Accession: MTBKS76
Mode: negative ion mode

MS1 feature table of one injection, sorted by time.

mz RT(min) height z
1021.285 35.24 2.4e3 -
975.279 35.28 2.4e3 -
1094.547 35.28 2.3e3 1
1381.619 35.28 1.4e3 -
302.434 35.28 1.3e3 -
551.272 35.32 4.9e3 1
923.227 35.32 3.7e3 1
450.624 35.32 2.9e3 -
937.222 35.32 2.5e3 -
969.234 35.32 2.3e3 -
1121.215 35.32 1.8e3 -
939.222 35.32 1.8e3 -
507.283 35.32 1.8e3 -
484.078 35.36 2.7e3 -
444.091 35.36 1.9e3 -
586.275 35.36 1.6e3 -
947.286 35.36 1.3e3 -
1074.518 35.40 3.7e3 1
671.293 35.40 2.6e3 -
669.242 35.40 2.4e3 -
569.077 35.40 1.9e3 -
442.926 35.40 1.7e3 -
1240.603 35.40 1.3e3 -
348.920 35.44 3.5e3 -
1402.624 35.44 2.1e3 -
1355.621 35.44 1.9e3 -
549.199 35.44 1.3e3 -
1001.462 35.48 7.8e3 1
466.738 35.48 3.3e3 -
740.312 35.48 3.2e3 2
1076.533 35.48 2.3e3 1
698.217 35.48 1.7e3 -
878.337 35.48 1.2e3 -
354.937 35.52 3.3e3 -
1223.577 35.52 2.9e3 -
350.917 35.52 2.3e3 -
287.953 35.52 1.2e3 -
416.090 35.57 1.2e4 -
1224.613 35.57 5.7e3 1
823.233 35.57 3.5e3 -
1108.558 35.57 1.5e3 -
1035.470 35.61 1.5e4 1
965.298 35.61 1.1e4 1
380.129 35.61 3.3e3 -
1057.454 35.61 2.5e3 -
286.239 35.61 1.7e3 -
290.944 35.61 1.4e3 -
288.947 35.65 7.7e3 -
1047.507 35.65 3.2e3 1
464.908 35.65 1.6e3 -
1093.511 35.70 1.3e4 1
1206.559 35.70 2.3e3 -
242.944 35.70 2.0e3 -
1161.499 35.70 1.8e3 -
174.052 35.70 1.5e3 -
225.062 35.70 1.2e3 -
989.258 35.74 6.5e3 1
943.253 35.74 5.3e3 1
460.637 35.74 4.8e3 2
307.094 35.74 2.7e3 -
652.296 35.74 2.5e3 2
951.482 35.74 2.3e3 -
1011.339 35.74 2.2e3 -
1005.224 35.74 1.3e3 -
1049.521 35.78 5.8e3 1
1163.515 35.78 5.5e3 1
753.301 35.78 3.8e3 1
695.278 35.78 3.4e3 -
1210.137 35.78 2.3e3 1
356.934 35.78 2.2e3 -
731.308 35.78 2.0e3 -
329.699 35.78 1.4e3 -
547.765 35.78 1.2e3 -
1098.539 35.81 2.2e3 -
1210.470 35.81 2.0e3 -
1210.804 35.81 1.9e3 -
1085.499 35.81 1.5e3 1
1321.649 35.81 1.2e3 -
925.226 35.85 3.3e3 1
405.618 35.85 1.9e3 -
174.052 35.85 1.5e3 -
1269.495 35.85 1.2e3 -
1319.657 35.85 1.2e3 -
460.914 35.90 2.8e3 -
438.932 35.90 2.7e3 -
304.113 35.90 2.5e3 -
417.094 35.90 2.3e3 -
783.237 35.90 2.2e3 -
248.961 35.90 1.3e3 -
264.968 35.94 5.3e3 -
570.070 35.94 4.7e3 -
661.309 35.94 4.0e3 1
266.965 35.94 3.8e3 -
1202.525 35.94 2.5e3 -
775.283 35.94 2.1e3 -
658.043 35.94 1.2e3 -
1407.180 35.98 2.2e3 -
174.956 35.98 2.1e3 -
1390.833 35.98 1.8e3 -
1386.521 36.01 9.7e3 1
